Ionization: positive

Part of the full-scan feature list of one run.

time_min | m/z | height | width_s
0.68 | 146.171 | 6.6e1 | 5
0.70 | 111.015 | 2.8e2 | 5
0.70 | 128.026 | 1.4e2 | 5
0.70 | 114.993 | 1.2e2 | 4
0.71 | 110.005 | 7.8e2 | 5
0.71 | 200.980 | 2.6e2 | 4
0.71 | 640.897 | 2.2e2 | 3
0.71 | 638.899 | 1.7e2 | 4
0.71 | 382.937 | 1.6e2 | 3
0.71 | 642.888 | 1.2e2 | 3
0.71 | 672.840 | 1.0e2 | 3
0.71 | 202.980 | 8.0e1 | 3
0.71 | 673.843 | 7.2e1 | 3
0.71 | 270.959 | 6.8e1 | 4
0.71 | 441.893 | 6.5e1 | 4
0.71 | 526.915 | 6.1e1 | 4
0.71 | 555.870 | 6.0e1 | 4
0.71 | 123.048 | 5.8e1 | 5
0.71 | 613.886 | 5.2e1 | 3
0.71 | 189.104 | 4.7e1 | 4
0.72 | 223.997 | 3.9e2 | 5
0.72 | 129.044 | 3.7e2 | 4
0.72 | 140.967 | 3.1e2 | 4
0.72 | 112.012 | 2.7e2 | 4
0.72 | 213.924 | 2.6e2 | 4
0.72 | 254.951 | 2.5e2 | 4
0.72 | 243.026 | 2.3e2 | 4
0.72 | 413.893 | 1.7e2 | 4
0.72 | 641.888 | 1.7e2 | 3
0.72 | 669.846 | 1.6e2 | 4
0.72 | 225.997 | 1.5e2 | 3
0.72 | 170.073 | 1.5e2 | 4
0.72 | 224.998 | 1.4e2 | 4
0.72 | 670.850 | 1.2e2 | 3
0.72 | 384.938 | 1.2e2 | 3
0.72 | 151.042 | 1.2e2 | 4
0.72 | 184.969 | 1.1e2 | 4
0.72 | 183.974 | 1.1e2 | 3
0.72 | 299.913 | 1.0e2 | 3
0.72 | 383.941 | 9.2e1 | 4
0.72 | 244.029 | 9.0e1 | 5
0.72 | 127.031 | 5.4e1 | 4
0.72 | 412.933 | 5.1e1 | 4
0.72 | 296.956 | 5.1e1 | 3
0.72 | 300.914 | 5.0e1 | 4
0.73 | 182.970 | 3.0e2 | 4
0.73 | 112.974 | 9.9e1 | 3
0.73 | 444.846 | 9.3e1 | 3
0.73 | 231.933 | 9.3e1 | 3
0.73 | 273.981 | 8.5e1 | 4
0.73 | 130.047 | 8.1e1 | 4
0.73 | 131.045 | 7.8e1 | 3
0.74 | 269.959 | 5.1e1 | 3
0.77 | 510.794 | 1.3e2 | 3
0.77 | 426.831 | 7.9e1 | 3
0.78 | 274.883 | 3.6e2 | 3
0.78 | 526.768 | 3.6e2 | 4
0.78 | 442.807 | 2.7e2 | 3
0.78 | 610.729 | 1.2e2 | 4
0.78 | 358.847 | 1.1e2 | 3
0.78 | 543.755 | 5.6e1 | 3
0.79 | 382.777 | 1.3e2 | 2
0.79 | 546.735 | 9.0e1 | 3
0.79 | 780.647 | 6.4e1 | 2
0.79 | 290.853 | 2.8e3 | 2
0.79 | 206.888 | 1.7e3 | 3
0.79 | 122.927 | 1.1e3 | 3
0.79 | 292.856 | 9.6e2 | 2
0.79 | 542.743 | 7.6e2 | 3
0.79 | 458.782 | 6.6e2 | 3
0.79 | 208.893 | 5.2e2 | 3
0.79 | 544.741 | 3.8e2 | 3
0.79 | 460.780 | 2.9e2 | 3
0.79 | 632.666 | 2.5e2 | 2
0.79 | 124.929 | 2.0e2 | 4
0.79 | 464.744 | 1.7e2 | 2
0.79 | 374.821 | 1.5e2 | 3
0.79 | 190.920 | 1.5e2 | 3
0.79 | 294.856 | 1.3e2 | 5
0.80 | 854.597 | 6.0e1 | 3
0.82 | 112.901 | 6.4e2 | 2
0.82 | 114.900 | 3.1e2 | 2
0.83 | 185.040 | 2.6e2 | 2
0.83 | 204.880 | 1.7e2 | 2
0.84 | 105.116 | 7.3e1 | 3
0.85 | 174.900 | 1.3e2 | 5
0.85 | 120.071 | 4.6e1 | 3
0.85 | 102.059 | 1.2e2 | 3
0.85 | 305.145 | 5.7e1 | 4
0.87 | 147.081 | 1.7e2 | 4
0.87 | 215.027 | 1.2e2 | 4
0.87 | 203.064 | 5.7e1 | 4
0.89 | 219.034 | 1.6e2 | 5
0.90 | 455.127 | 3.8e2 | 2
0.90 | 457.130 | 5.1e1 | 3
0.90 | 138.058 | 3.0e2 | 2
0.91 | 293.072 | 6.5e2 | 2
0.92 | 263.024 | 5.2e2 | 7
0.92 | 116.072 | 4.3e2 | 2
0.93 | 1407.457 | 1.3e2 | 3
0.93 | 724.215 | 1.3e2 | 4
0.93 | 489.204 | 9.3e1 | 4
0.93 | 1750.590 | 9.3e1 | 3
0.93 | 163.066 | 7.6e1 | 3
0.93 | 161.099 | 6.0e1 | 4
0.94 | 543.140 | 8.1e2 | 4
0.94 | 325.120 | 4.8e2 | 3
0.94 | 335.074 | 3.5e2 | 2
0.94 | 343.134 | 2.3e2 | 2
0.94 | 145.056 | 1.7e2 | 3
0.94 | 783.229 | 9.3e1 | 3
0.94 | 364.079 | 4.9e1 | 2
0.95 | 543.144 | 8.2e2 | 4
0.95 | 348.079 | 7.5e2 | 2
0.95 | 365.114 | 5.3e2 | 5
0.95 | 276.128 | 2.6e2 | 4
0.95 | 1065.329 | 1.7e2 | 3
0.95 | 707.231 | 1.3e2 | 4
0.95 | 476.171 | 6.4e1 | 5
0.95 | 441.112 | 6.0e1 | 3
0.95 | 136.067 | 5.2e1 | 2
0.95 | 146.098 | 4.9e1 | 3
0.95 | 514.139 | 4.6e1 | 3
0.96 | 381.072 | 3.2e3 | 3
0.96 | 382.091 | 8.2e2 | 5
0.96 | 383.091 | 6.5e2 | 5
0.96 | 723.209 | 4.3e2 | 3
0.96 | 738.163 | 1.1e2 | 3
0.96 | 396.050 | 7.1e1 | 9
0.96 | 725.216 | 6.9e1 | 4
0.96 | 739.179 | 6.1e1 | 3
0.96 | 1201.251 | 6.4e1 | 3
0.97 | 859.137 | 1.0e2 | 4
0.97 | 797.143 | 9.8e1 | 4
0.97 | 553.071 | 4.8e1 | 6
0.98 | 118.092 | 1.5e2 | 4
0.98 | 553.061 | 6.1e1 | 6
0.99 | 517.019 | 1.5e2 | 5
1.04 | 277.039 | 6.1e1 | 8
1.04 | 130.054 | 4.5e1 | 14
1.09 | 148.069 | 5.4e1 | 4
1.16 | 148.066 | 5.1e1 | 5
1.18 | 242.999 | 5.4e1 | 6
1.19 | 243.003 | 6.7e1 | 8
1.23 | 263.027 | 7.0e1 | 5
1.29 | 118.090 | 1.4e2 | 5
1.31 | 348.077 | 7.8e2 | 3
1.32 | 349.086 | 1.3e2 | 3
1.40 | 141.964 | 5.3e1 | 6
1.41 | 381.089 | 6.7e1 | 8
1.43 | 133.036 | 7.3e1 | 4
1.50 | 169.021 | 9.8e1 | 8
1.51 | 243.000 | 9.3e1 | 7
1.53 | 393.994 | 1.7e2 | 7
1.53 | 139.007 | 1.5e2 | 5
1.55 | 438.993 | 1.3e2 | 8
1.55 | 157.020 | 6.0e1 | 9
1.55 | 231.000 | 5.7e1 | 8
1.55 | 111.013 | 5.2e1 | 7
1.56 | 129.023 | 1.9e2 | 8
1.56 | 437.984 | 1.5e2 | 7
1.78 | 166.064 | 7.2e1 | 6
1.78 | 165.057 | 4.9e2 | 5
1.78 | 123.047 | 4.7e2 | 6
1.78 | 121.070 | 4.5e1 | 4
1.79 | 124.053 | 6.4e1 | 5
1.81 | 322.093 | 2.2e2 | 3
1.81 | 514.132 | 4.6e1 | 3
1.83 | 332.146 | 1.2e2 | 3
1.84 | 141.965 | 7.6e1 | 20
1.84 | 113.038 | 7.3e1 | 5
1.84 | 229.165 | 5.1e1 | 11
1.87 | 147.051 | 7.1e1 | 6
1.88 | 165.058 | 4.2e2 | 4
1.88 | 613.171 | 2.6e2 | 3
1.88 | 484.127 | 9.3e1 | 3
1.89 | 182.084 | 6.1e2 | 4
1.89 | 307.086 | 3.1e2 | 3
1.89 | 136.080 | 2.4e2 | 4
1.89 | 408.012 | 1.6e2 | 2
1.89 | 183.092 | 9.0e1 | 3
1.89 | 289.980 | 8.0e1 | 4
1.89 | 308.094 | 6.8e1 | 4
1.89 | 355.084 | 4.9e1 | 4
1.89 | 101.027 | 1.6e2 | 4
1.89 | 307.594 | 7.0e1 | 5
1.89 | 346.065 | 5.9e1 | 4
1.91 | 113.971 | 4.6e1 | 12
1.92 | 170.049 | 5.0e1 | 3
1.96 | 133.111 | 5.2e1 | 3
1.97 | 348.082 | 1.5e2 | 3
1.99 | 269.118 | 2.5e2 | 3
1.99 | 136.066 | 2.3e2 | 3
2.05 | 133.112 | 7.2e1 | 3
2.13 | 334.171 | 7.3e1 | 4
2.17 | 229.162 | 1.2e2 | 4
2.22 | 158.967 | 4.6e1 | 25
2.27 | 160.082 | 9.6e1 | 3
2.37 | 141.965 | 8.3e1 | 41
2.47 | 247.141 | 6.3e1 | 4
2.55 | 120.079 | 7.3e2 | 2
2.55 | 167.098 | 1.8e2 | 2
2.55 | 121.089 | 1.4e2 | 2
2.55 | 149.066 | 5.6e1 | 4
2.65 | 404.160 | 4.5e1 | 3
2.67 | 195.125 | 6.6e1 | 4
2.68 | 281.157 | 1.0e2 | 3
2.71 | 220.124 | 3.0e2 | 3
2.71 | 308.103 | 6.1e1 | 7
2.78 | 158.969 | 5.1e1 | 29
2.79 | 219.053 | 5.9e1 | 4
2.85 | 219.057 | 8.9e1 | 3
2.85 | 203.148 | 7.0e1 | 3
2.93 | 475.187 | 8.8e1 | 3
2.96 | 158.966 | 5.1e1 | 4
3.01 | 158.967 | 5.7e1 | 13
3.03 | 239.157 | 1.1e2 | 3
3.11 | 229.160 | 4.9e1 | 6
3.15 | 448.202 | 3.8e2 | 3
3.20 | 188.072 | 6.8e2 | 3
3.20 | 205.102 | 3.5e2 | 3
3.20 | 189.081 | 1.1e2 | 3
3.22 | 307.177 | 6.9e1 | 4
3.27 | 561.249 | 1.3e2 | 3
3.30 | 359.242 | 7.1e1 | 4
3.33 | 305.167 | 5.5e1 | 3
3.33 | 261.154 | 4.7e1 | 3
3.34 | 283.184 | 1.4e2 | 3
3.37 | 190.060 | 7.4e1 | 4
3.46 | 787.241 | 5.0e1 | 2
3.48 | 158.966 | 5.5e1 | 27
3.50 | 611.170 | 7.2e1 | 3
3.57 | 279.146 | 4.5e1 | 2
3.60 | 581.157 | 3.1e3 | 3
3.60 | 327.212 | 1.1e2 | 3
3.60 | 344.238 | 6.1e1 | 2
3.61 | 580.152 | 5.6e1 | 4
3.64 | 177.061 | 1.1e2 | 4
3.66 | 467.128 | 9.5e1 | 4
3.67 | 449.120 | 9.9e1 | 5
3.71 | 158.968 | 4.7e1 | 16
3.72 | 113.969 | 6.4e1 | 80
3.75 | 141.965 | 9.0e1 | 74
3.77 | 408.186 | 1.6e2 | 4
3.78 | 595.172 | 1.8e2 | 4
3.78 | 265.164 | 6.3e1 | 3
3.81 | 581.155 | 3.3e3 | 7
3.81 | 579.144 | 4.7e1 | 2
3.84 | 388.268 | 6.5e1 | 3
3.85 | 408.192 | 1.9e2 | 2
3.86 | 583.168 | 2.9e2 | 7
3.86 | 613.155 | 8.7e1 | 4
3.86 | 563.153 | 6.7e1 | 6
3.86 | 406.183 | 5.0e1 | 6
3.86 | 634.076 | 4.9e1 | 4
3.87 | 245.194 | 1.1e2 | 3
3.88 | 565.160 | 2.9e3 | 3
3.91 | 723.101 | 6.2e1 | 3
3.92 | 612.175 | 2.9e3 | 3
3.92 | 449.116 | 2.1e2 | 3
3.92 | 1221.331 | 1.9e2 | 3
3.92 | 665.090 | 1.5e2 | 4
3.92 | 209.160 | 8.5e1 | 2
3.92 | 627.163 | 4.7e1 | 4
3.93 | 610.163 | 2.2e2 | 3
3.93 | 643.165 | 1.6e2 | 3
3.93 | 664.084 | 1.5e2 | 5
3.93 | 609.157 | 9.6e1 | 4
3.93 | 1275.248 | 8.5e1 | 4
3.97 | 141.964 | 8.1e1 | 14
3.98 | 422.170 | 5.0e1 | 3
3.99 | 595.178 | 1.5e2 | 4
4.00 | 581.167 | 8.4e1 | 7
4.00 | 337.064 | 6.4e1 | 5
4.00 | 113.969 | 6.0e1 | 12
4.01 | 158.967 | 6.2e1 | 7
4.06 | 565.161 | 2.5e3 | 3
4.06 | 547.155 | 5.8e1 | 3
4.07 | 595.171 | 5.8e1 | 4
4.08 | 727.216 | 7.8e1 | 3
4.08 | 340.082 | 5.8e2 | 3
4.08 | 730.058 | 1.7e2 | 2
4.08 | 438.004 | 9.8e1 | 4
4.09 | 611.169 | 8.0e1 | 4
4.09 | 293.076 | 4.6e1 | 3
4.12 | 449.110 | 2.2e3 | 3
4.12 | 450.120 | 5.7e2 | 3
4.12 | 448.108 | 1.1e2 | 4
4.12 | 151.046 | 4.6e1 | 3
4.15 | 547.156 | 1.4e2 | 3
4.15 | 587.152 | 4.9e1 | 3
4.16 | 565.158 | 4.2e3 | 4
4.16 | 566.169 | 1.3e3 | 4
4.16 | 610.274 | 6.0e1 | 6
4.19 | 181.056 | 5.4e1 | 3
4.21 | 158.968 | 5.4e1 | 11
4.23 | 476.323 | 4.8e1 | 3
4.24 | 339.084 | 5.1e1 | 4
4.26 | 236.188 | 4.0e2 | 4
4.27 | 649.092 | 1.5e2 | 5
4.27 | 650.104 | 4.8e1 | 3
4.28 | 596.179 | 3.1e3 | 3
4.28 | 1242.255 | 1.2e2 | 3
4.28 | 617.165 | 6.3e1 | 5
4.28 | 599.188 | 5.4e1 | 3
4.28 | 449.108 | 4.8e1 | 4
4.28 | 651.098 | 4.7e1 | 4
4.29 | 433.123 | 3.4e2 | 4
4.29 | 648.088 | 1.8e2 | 4
4.29 | 1245.271 | 4.8e1 | 3
4.34 | 480.232 | 4.5e2 | 3
4.38 | 179.078 | 1.0e2 | 4
4.38 | 105.039 | 4.9e1 | 3
4.39 | 757.210 | 4.6e3 | 3
4.39 | 565.160 | 1.5e2 | 5
4.39 | 197.088 | 6.3e1 | 2
4.39 | 810.133 | 6.1e1 | 2
4.40 | 760.205 | 8.7e1 | 5
4.41 | 626.190 | 2.9e3 | 4
4.41 | 787.219 | 2.7e3 | 3
4.41 | 463.132 | 1.6e2 | 3
4.41 | 790.215 | 9.5e1 | 5
4.42 | 482.246 | 1.9e2 | 3
4.42 | 678.100 | 1.5e2 | 4
4.42 | 1303.282 | 6.8e1 | 3
4.42 | 628.471 | 5.0e1 | 3
4.43 | 679.105 | 1.3e2 | 5
4.43 | 579.176 | 4.6e1 | 4
4.46 | 480.233 | 4.1e2 | 3
4.46 | 158.968 | 5.2e1 | 17
4.50 | 771.220 | 4.6e1 | 3
4.52 | 683.157 | 6.6e2 | 3
4.52 | 653.144 | 9.2e1 | 2
4.55 | 433.123 | 5.0e2 | 3
4.57 | 757.212 | 1.2e2 | 3
4.59 | 787.226 | 8.5e1 | 4
4.63 | 339.080 | 2.6e2 | 3
4.65 | 503.202 | 4.8e2 | 3
4.65 | 311.137 | 1.2e2 | 4
4.65 | 538.241 | 1.0e2 | 2
4.65 | 341.148 | 1.0e2 | 3
4.65 | 323.140 | 9.5e1 | 3
4.65 | 358.153 | 6.3e1 | 3
4.66 | 757.210 | 3.4e2 | 4
4.66 | 593.165 | 5.3e1 | 5
4.67 | 757.203 | 2.9e2 | 4
4.68 | 147.049 | 2.0e2 | 3
4.68 | 165.060 | 4.7e1 | 3
4.71 | 463.134 | 4.9e2 | 3
4.71 | 141.967 | 8.7e1 | 7
4.73 | 449.120 | 2.5e2 | 3
4.74 | 339.080 | 1.1e2 | 4
4.75 | 479.132 | 8.4e1 | 3
4.77 | 321.072 | 8.3e1 | 3
4.79 | 113.969 | 6.4e1 | 46
4.82 | 207.072 | 4.6e1 | 3
4.84 | 147.050 | 9.4e1 | 3
4.85 | 801.237 | 4.1e3 | 3
4.85 | 741.215 | 3.7e3 | 4
4.86 | 331.090 | 4.1e2 | 4
4.86 | 493.144 | 4.0e2 | 3
4.87 | 771.218 | 8.1e3 | 4
4.87 | 177.059 | 5.5e1 | 5
4.88 | 825.142 | 8.4e1 | 4
4.88 | 824.141 | 7.9e1 | 3
4.91 | 655.200 | 1.6e2 | 4
4.91 | 347.087 | 4.5e1 | 4
4.95 | 158.967 | 6.7e1 | 28
4.99 | 182.196 | 8.1e1 | 4
5.00 | 671.200 | 6.5e1 | 5
5.03 | 640.207 | 2.1e2 | 4
5.04 | 640.215 | 1.7e2 | 4
5.05 | 609.193 | 5.5e1 | 4
5.09 | 577.164 | 1.8e2 | 5
5.11 | 625.193 | 1.6e2 | 4
5.12 | 741.216 | 4.4e2 | 4
5.12 | 625.182 | 1.7e2 | 4
5.12 | 317.042 | 6.4e1 | 3
5.16 | 771.225 | 3.6e2 | 4
5.23 | 353.098 | 2.6e2 | 6
5.25 | 859.206 | 3.4e2 | 3
5.28 | 495.153 | 3.1e2 | 4
5.28 | 588.090 | 7.9e1 | 4
5.28 | 592.066 | 5.8e1 | 3
5.29 | 493.133 | 3.7e3 | 3
5.29 | 494.143 | 1.2e3 | 4
5.29 | 985.275 | 7.1e2 | 3
5.29 | 1038.188 | 9.8e1 | 3
5.29 | 492.136 | 8.4e1 | 5
5.29 | 331.092 | 7.2e1 | 4
5.30 | 829.191 | 7.3e1 | 6
5.32 | 463.138 | 2.3e2 | 5
5.33 | 463.134 | 2.2e2 | 4
5.33 | 214.188 | 9.0e1 | 4
5.34 | 191.150 | 7.8e1 | 4
5.40 | 113.971 | 5.6e1 | 9
5.50 | 831.251 | 1.9e2 | 4
5.50 | 493.148 | 2.9e2 | 5
5.51 | 493.144 | 2.8e2 | 4
5.52 | 689.220 | 3.3e2 | 4
